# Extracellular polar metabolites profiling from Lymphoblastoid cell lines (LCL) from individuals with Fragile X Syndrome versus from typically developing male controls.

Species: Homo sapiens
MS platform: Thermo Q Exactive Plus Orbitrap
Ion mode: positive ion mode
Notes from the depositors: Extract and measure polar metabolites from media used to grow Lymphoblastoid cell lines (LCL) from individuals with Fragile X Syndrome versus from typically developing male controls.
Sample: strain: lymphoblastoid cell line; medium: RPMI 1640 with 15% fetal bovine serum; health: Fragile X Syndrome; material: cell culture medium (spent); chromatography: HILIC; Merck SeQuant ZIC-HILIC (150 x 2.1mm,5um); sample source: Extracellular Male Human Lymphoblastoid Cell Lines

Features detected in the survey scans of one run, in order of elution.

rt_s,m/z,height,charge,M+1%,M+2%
550,244.004,5.3e4,-,-,-
550,88.079,4.9e4,-,-,-
550,257.006,4.0e4,-,-,-
550,134.071,2.7e4,-,-,-
552,134.027,1.4e5,-,-,-
552,198.007,1.1e5,-,-,-
552,298.101,1.1e5,-,-,-
552,298.052,7.0e4,-,-,-
552,299.010,5.7e4,-,-,-
552,150.055,4.6e4,-,-,-
552,210.196,3.7e4,-,-,-
552,205.082,3.5e4,-,-,-
552,130.154,3.4e4,-,-,-
552,325.112,3.1e4,-,-,-
553,198.017,4.4e4,-,-,-
553,120.972,4.3e4,-,-,-
553,160.983,3.6e4,-,-,-
555,112.051,7.4e4,-,-,-
555,176.066,6.9e4,-,-,-
555,128.107,5.8e4,-,-,-
555,235.080,5.2e4,-,-,-
555,245.074,4.8e4,-,-,-
555,151.035,4.4e4,-,-,-
555,157.170,3.2e4,-,-,-
556,128.954,2.5e5,-,-,-
556,122.006,8.1e4,-,-,-
556,403.425,6.4e4,-,-,-
556,144.927,5.5e4,-,-,-
556,181.031,4.3e4,-,-,-
556,137.082,3.9e4,-,-,-
556,140.070,3.2e4,-,-,-
558,277.150,6.3e4,-,-,-
558,139.018,4.6e4,-,-,-
558,343.123,3.7e4,-,-,-
558,180.138,3.4e4,-,-,-
558,157.994,2.9e4,-,-,-
559,381.079,3.9e5,1,11,-
559,576.193,2.5e5,1,23,-
559,190.992,1.3e5,-,-,-
559,272.258,5.1e4,-,-,-
